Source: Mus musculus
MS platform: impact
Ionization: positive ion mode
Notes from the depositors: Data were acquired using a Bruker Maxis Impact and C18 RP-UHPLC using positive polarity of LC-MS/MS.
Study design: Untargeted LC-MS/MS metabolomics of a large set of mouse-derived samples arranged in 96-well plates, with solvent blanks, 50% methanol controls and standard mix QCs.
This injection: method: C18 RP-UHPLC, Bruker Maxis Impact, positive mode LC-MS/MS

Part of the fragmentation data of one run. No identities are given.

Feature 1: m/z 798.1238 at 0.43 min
(160.075) 100.0
(161.078) 10.8
(177.102) 20.4
(178.105) 2.7
(622.029) 20.6
(623.030) 2.9

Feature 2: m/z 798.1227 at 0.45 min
(160.075) 100.0
(161.079) 11.9
(177.102) 17.7
(178.105) 3.0
(622.029) 16.1
(623.029) 2.5

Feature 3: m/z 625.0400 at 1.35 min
(393.971) 2.3
(475.993) 2.6
(477.990) 4.5
(540.006) 11.6
(558.016) 3.8
(622.029) 100.0
(623.031) 18.0

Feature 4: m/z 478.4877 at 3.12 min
(84.081) 54.3
(102.054) 18.1
(129.101) 100.0
(133.085) 18.9
(147.115) 15.6
(177.111) 20.8
(184.104) 15.9
(185.094) 13.5
(197.121) 11.8
(213.086) 23.2
(215.142) 24.1
(226.117) 24.9
(231.152) 14.8
(234.148) 15.7
(240.134) 21.7
(244.129) 32.2

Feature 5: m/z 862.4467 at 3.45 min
(287.142) 3.5
(413.178) 5.0
(431.195) 3.8
(622.034) 7.8
(862.446) 100.0

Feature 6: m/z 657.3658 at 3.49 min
(622.042) 3.3
(657.365) 100.0

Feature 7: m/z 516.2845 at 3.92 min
(513.265) 10.7
(513.775) 6.6
(514.277) 5.2
(516.283) 100.0

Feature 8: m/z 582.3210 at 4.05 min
(89.062) 4.4
(133.084) 5.4
(177.110) 4.3
(558.014) 6.2
(579.318) 11.2
(579.816) 6.8
(580.317) 4.3
(582.322) 100.0

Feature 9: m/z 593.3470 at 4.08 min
(133.083) 8.0
(166.082) 6.0
(177.112) 12.8
(343.164) 100.0
(344.170) 26.4
(345.174) 7.0
(467.238) 13.0
(591.317) 26.3

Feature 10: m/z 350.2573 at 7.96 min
(98.975) 6.0
(112.027) 9.8
(131.002) 35.1
(131.083) 5.8
(149.011) 43.3
(167.022) 15.1
(223.049) 23.2
(231.148) 5.5
(239.241) 4.8
(295.192) 18.3
(313.208) 69.3
(314.204) 9.2
(331.215) 100.0
(332.221) 18.1

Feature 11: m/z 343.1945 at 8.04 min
(123.012) 8.4
(184.040) 4.6
(202.046) 4.6
(229.075) 8.0
(343.193) 100.0

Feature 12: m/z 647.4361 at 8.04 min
(343.194) 100.0
(344.196) 33.7
(345.198) 3.6
(345.237) 7.2
(346.238) 2.5
(361.206) 47.1
(362.208) 13.8
